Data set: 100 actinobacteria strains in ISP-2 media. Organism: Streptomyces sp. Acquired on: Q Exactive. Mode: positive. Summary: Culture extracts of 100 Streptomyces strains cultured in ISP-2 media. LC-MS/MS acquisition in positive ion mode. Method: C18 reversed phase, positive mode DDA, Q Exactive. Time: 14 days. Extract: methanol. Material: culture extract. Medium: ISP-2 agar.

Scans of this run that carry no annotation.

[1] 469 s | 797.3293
m/z 473.088 intensité 999
m/z 427.083 intensité 822
m/z 797.329 intensité 287
m/z 474.091 intensité 143
m/z 455.077 intensité 143
m/z 428.086 intensité 96
m/z 429.098 intensité 57
m/z 459.073 intensité 48
m/z 353.045 intensité 32

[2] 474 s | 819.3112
m/z 819.311 intensité 999
m/z 481.054 intensité 330
m/z 361.246 intensité 85
m/z 345.252 intensité 54
m/z 419.054 intensité 50
m/z 453.059 intensité 32
m/z 482.058 intensité 31
m/z 437.065 intensité 26
m/z 378.027 intensité 23
m/z 363.262 intensité 23
m/z 123.080 intensité 21
m/z 394.046 intensité 21
m/z 123.042 intensité 19
m/z 134.058 intensité 17
m/z 379.256 intensité 16
m/z 113.060 intensité 15
m/z 195.100 intensité 14
m/z 436.056 intensité 13

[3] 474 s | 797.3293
m/z 459.072 intensité 999
m/z 413.067 intensité 766
m/z 797.329 intensité 267
m/z 441.062 intensité 162
m/z 460.075 intensité 131
m/z 414.070 intensité 88
m/z 415.082 intensité 64

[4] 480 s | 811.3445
m/z 473.088 intensité 999
m/z 427.082 intensité 827
m/z 811.345 intensité 297
m/z 455.077 intensité 155
m/z 474.091 intensité 114
m/z 428.086 intensité 78
m/z 429.098 intensité 56
m/z 551.503 intensité 44

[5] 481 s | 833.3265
m/z 833.327 intensité 999
m/z 495.070 intensité 350
m/z 361.246 intensité 81
m/z 345.251 intensité 65
m/z 433.070 intensité 45
m/z 496.073 intensité 37
m/z 394.046 intensité 29
m/z 467.075 intensité 27
m/z 283.020 intensité 24
m/z 451.080 intensité 22
m/z 378.028 intensité 22
m/z 363.262 intensité 21
m/z 329.991 intensité 12
m/z 379.257 intensité 12
m/z 729.295 intensité 12
m/z 123.042 intensité 11
m/z 450.073 intensité 11
m/z 362.249 intensité 11

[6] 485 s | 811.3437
m/z 459.072 intensité 999
m/z 473.088 intensité 973
m/z 413.067 intensité 760
m/z 427.083 intensité 681
m/z 811.345 intensité 554
m/z 551.504 intensité 290
m/z 441.062 intensité 180
m/z 474.092 intensité 139
m/z 460.075 intensité 122
m/z 455.078 intensité 99
m/z 123.042 intensité 76
m/z 428.085 intensité 68
m/z 414.069 intensité 59
m/z 666.269 intensité 54
m/z 429.097 intensité 53
m/z 415.083 intensité 45
m/z 793.334 intensité 42
m/z 371.054 intensité 41

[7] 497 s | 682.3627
m/z 581.243 intensité 999
m/z 637.305 intensité 407
m/z 525.180 intensité 245
m/z 584.252 intensité 189
m/z 582.246 intensité 180
m/z 638.309 intensité 99
m/z 583.249 intensité 81
m/z 585.254 intensité 76
m/z 528.189 intensité 75
m/z 640.312 intensité 51
m/z 526.184 intensité 46
m/z 527.187 intensité 45
m/z 123.042 intensité 40
m/z 552.332 intensité 31

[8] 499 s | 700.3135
m/z 659.287 intensité 999
m/z 660.290 intensité 237
m/z 700.314 intensité 154

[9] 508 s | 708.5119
m/z 551.328 intensité 999
m/z 495.266 intensité 696
m/z 607.391 intensité 692
m/z 567.497 intensité 308
m/z 552.331 intensité 245
m/z 663.454 intensité 154
m/z 608.395 intensité 116
m/z 496.269 intensité 106
m/z 163.075 intensité 92
m/z 664.457 intensité 55
m/z 568.500 intensité 54
m/z 123.042 intensité 47
m/z 439.203 intensité 44
m/z 123.080 intensité 32

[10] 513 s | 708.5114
m/z 551.328 intensité 999
m/z 495.266 intensité 693
m/z 607.391 intensité 602
m/z 552.331 intensité 187
m/z 608.394 intensité 184
m/z 567.498 intensité 156
m/z 663.454 intensité 132
m/z 496.270 intensité 120
m/z 568.502 intensité 48
m/z 314.930 intensité 40
m/z 314.953 intensité 39
m/z 314.891 intensité 36
m/z 314.875 intensité 36
m/z 314.911 intensité 35
m/z 664.454 intensité 34

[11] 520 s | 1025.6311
m/z 120.081 intensité 999
m/z 550.266 intensité 918
m/z 403.197 intensité 895
m/z 568.276 intensité 773
m/z 522.271 intensité 586
m/z 375.203 intensité 491
m/z 304.129 intensité 430
m/z 385.187 intensité 341
m/z 504.261 intensité 257
m/z 316.166 intensité 252
m/z 532.256 intensité 223
m/z 207.113 intensité 218
m/z 354.181 intensité 200
m/z 235.107 intensité 194
m/z 540.280 intensité 192
m/z 187.108 intensité 171
m/z 646.455 intensité 158
m/z 527.384 intensité 157

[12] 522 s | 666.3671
m/z 621.311 intensité 999
m/z 509.185 intensité 313
m/z 622.314 intensité 160
m/z 565.248 intensité 89
m/z 453.122 intensité 88
m/z 335.177 intensité 81
m/z 271.206 intensité 65
m/z 279.115 intensité 52
m/z 223.052 intensité 36
m/z 433.153 intensité 36
m/z 510.188 intensité 33

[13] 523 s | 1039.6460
m/z 564.282 intensité 999
m/z 582.292 intensité 819
m/z 417.213 intensité 808
m/z 120.081 intensité 707
m/z 389.219 intensité 476
m/z 536.287 intensité 337
m/z 318.145 intensité 333
m/z 399.202 intensité 230
m/z 518.276 intensité 207
m/z 330.181 intensité 200
m/z 546.270 intensité 191
m/z 300.134 intensité 179
m/z 465.212 intensité 173
m/z 354.181 intensité 172
m/z 565.285 intensité 155
m/z 646.456 intensité 151
m/z 235.107 intensité 148
m/z 583.294 intensité 142

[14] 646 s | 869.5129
m/z 286.990 intensité 999
m/z 869.513 intensité 314
m/z 305.001 intensité 39
m/z 226.951 intensité 37
m/z 287.994 intensité 34
